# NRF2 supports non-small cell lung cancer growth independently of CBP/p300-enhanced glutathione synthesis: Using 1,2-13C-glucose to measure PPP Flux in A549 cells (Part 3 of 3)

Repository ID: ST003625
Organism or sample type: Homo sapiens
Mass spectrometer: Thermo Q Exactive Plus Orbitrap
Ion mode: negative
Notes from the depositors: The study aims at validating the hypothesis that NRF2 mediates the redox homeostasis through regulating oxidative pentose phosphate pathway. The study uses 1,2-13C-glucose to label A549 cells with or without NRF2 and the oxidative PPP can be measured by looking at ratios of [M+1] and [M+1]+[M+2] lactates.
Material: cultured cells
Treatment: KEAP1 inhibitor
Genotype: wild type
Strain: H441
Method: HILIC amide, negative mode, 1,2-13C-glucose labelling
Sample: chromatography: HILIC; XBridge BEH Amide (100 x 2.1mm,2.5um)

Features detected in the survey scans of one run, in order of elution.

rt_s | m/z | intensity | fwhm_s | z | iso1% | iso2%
58 | 223.028 | 3.1e6 | 3 | - | - | -
58 | 117.928 | 1.4e6 | 4 | - | - | -
58 | 224.027 | 4.5e5 | 3 | 1 | 13 | -
59 | 126.904 | 4.5e6 | 4 | - | - | -
59 | 225.025 | 3.1e5 | 2 | - | - | -
59 | 227.201 | 2.5e6 | 3 | 1 | 15 | -
59 | 240.058 | 9.1e5 | 3 | - | - | -
59 | 213.022 | 1.7e6 | 3 | 1 | 10 | -
59 | 305.082 | 2.9e5 | 2 | - | - | -
59 | 123.901 | 2.1e6 | 3 | - | - | -
59 | 181.991 | 5.3e5 | 3 | - | - | -
60 | 207.012 | 4.2e5 | 4 | - | - | -
60 | 179.034 | 3.9e5 | 3 | - | - | -
60 | 445.200 | 1.0e6 | 3 | 1 | 23 | -
60 | 421.155 | 7.2e5 | 3 | 1 | 22 | 27
60 | 448.174 | 7.2e5 | 2 | 1 | 27 | -
60 | 91.029 | 4.1e5 | 16 | - | - | -
60 | 431.184 | 3.3e5 | 3 | 1 | 25 | -
60 | 128.996 | 6.0e5 | 3 | - | - | -
61 | 119.975 | 1.6e6 | 3 | - | - | -
61 | 119.016 | 1.0e6 | 34 | - | - | -
61 | 115.075 | 2.2e6 | 3 | - | - | -
61 | 134.894 | 1.3e6 | 14 | - | - | -
61 | 185.027 | 1.2e6 | 4 | 1 | 13 | 7
61 | 159.065 | 9.3e5 | 5 | 1 | 10 | -
61 | 255.033 | 8.8e5 | 3 | 1 | 17 | -
61 | 152.985 | 4.2e5 | 4 | - | - | -
62 | 165.040 | 2.5e6 | 2 | 1 | 5 | 8
62 | 127.000 | 1.0e6 | 25 | - | - | -
62 | 347.044 | 8.8e5 | 7 | 2 | 44 | -
62 | 225.062 | 5.7e5 | 2 | - | - | -
62 | 315.229 | 3.5e5 | 3 | - | - | -
62 | 132.867 | 3.3e5 | 7 | - | - | -
62 | 137.023 | 5.3e5 | 2 | 1 | 11 | -
62 | 65.013 | 2.6e6 | 3 | - | - | -
62 | 134.894 | 1.8e6 | 2 | - | - | -
62 | 121.028 | 9.1e5 | 5 | 1 | 11 | -
62 | 68.013 | 3.9e5 | 2 | - | - | -
63 | 153.981 | 1.1e6 | 2 | - | - | -
63 | 447.135 | 2.1e6 | 3 | 1 | 24 | -
63 | 82.953 | 1.8e6 | 2 | - | - | -
63 | 228.044 | 4.2e5 | 2 | - | - | -
63 | 137.024 | 3.4e5 | 1 | - | - | -
63 | 155.001 | 2.4e6 | 9 | - | - | -
63 | 293.176 | 1.2e6 | 3 | 1 | 19 | -
63 | 200.049 | 7.5e5 | 2 | 1 | 10 | -
63 | 248.080 | 4.0e5 | 4 | 2 | 32 | -
64 | 124.990 | 2.9e6 | 4 | 1 | 2 | 6
64 | 174.022 | 1.7e6 | 3 | 1 | 8 | 7
64 | 96.959 | 4.4e5 | 5 | - | - | -
64 | 148.906 | 3.0e5 | 2 | - | - | -
64 | 82.953 | 2.0e6 | 2 | - | - | -
64 | 84.950 | 7.7e5 | 5 | - | - | -
64 | 65.013 | 1.9e6 | 4 | - | - | -
64 | 531.153 | 7.3e5 | 4 | - | - | -
64 | 157.086 | 3.8e5 | 96 | - | - | -
64 | 449.463 | 3.6e5 | 2 | 1 | 24 | -
65 | 61.009 | 7.3e5 | 4 | - | - | -
65 | 157.122 | 7.1e5 | 62 | - | - | -
65 | 180.033 | 4.7e5 | 3 | - | - | -
65 | 448.844 | 3.8e5 | 4 | 1 | 19 | -
65 | 112.288 | 2.8e5 | 4 | - | - | -
65 | 517.138 | 4.0e5 | 4 | 1 | 26 | -
65 | 547.081 | 7.3e5 | 5 | 1 | 24 | -
65 | 194.082 | 5.8e5 | 2 | 1 | 16 | -
65 | 205.159 | 5.4e5 | 6 | - | - | -
66 | 248.962 | 5.4e5 | 65 | - | - | -
66 | 248.847 | 3.6e5 | 9 | - | - | -
66 | 110.974 | 1.7e6 | 1 | - | - | -
66 | 143.070 | 4.7e5 | 41 | - | - | -
66 | 148.906 | 3.3e5 | 3 | - | - | -
66 | 134.894 | 2.7e6 | 5 | - | - | -
66 | 204.981 | 2.1e6 | 4 | 1 | 8 | 6
66 | 136.891 | 8.1e5 | 6 | - | - | -
66 | 297.147 | 5.5e5 | 2 | 1 | 15 | -
66 | 97.039 | 3.5e5 | 3 | - | - | -
66 | 135.894 | 2.9e5 | 8 | - | - | -
67 | 534.128 | 6.4e5 | 2 | 1 | 28 | -
67 | 125.899 | 5.1e5 | 5 | - | - | -
67 | 403.189 | 4.0e5 | 2 | 1 | 23 | -
67 | 179.034 | 3.3e5 | 4 | - | - | -
67 | 289.959 | 2.8e5 | 3 | - | - | -
67 | 110.975 | 1.9e6 | 3 | - | - | -
67 | 221.082 | 3.5e5 | 4 | - | - | -
67 | 85.028 | 5.2e5 | 7 | - | - | -
67 | 424.198 | 5.1e5 | 2 | 1 | 25 | -
68 | 159.918 | 5.1e5 | 2 | - | - | -
68 | 248.894 | 4.6e5 | 3 | - | - | -
68 | 130.938 | 3.2e5 | 4 | - | - | -
68 | 115.002 | 3.8e6 | 3 | 1 | 8 | -
68 | 162.913 | 1.1e6 | 2 | - | - | -
68 | 115.920 | 9.6e5 | 2 | - | - | -
68 | 71.013 | 8.0e5 | 4 | - | - | -
68 | 182.045 | 4.8e5 | 4 | - | - | -
68 | 116.933 | 4.0e6 | 5 | - | - | -
68 | 353.049 | 8.8e5 | 3 | 1 | 25 | -
68 | 249.100 | 3.2e5 | 5 | - | - | -
68 | 200.129 | 3.2e5 | 3 | - | - | -
69 | 242.007 | 7.7e5 | 2 | - | - | -
69 | 243.899 | 3.7e5 | 3 | - | - | -
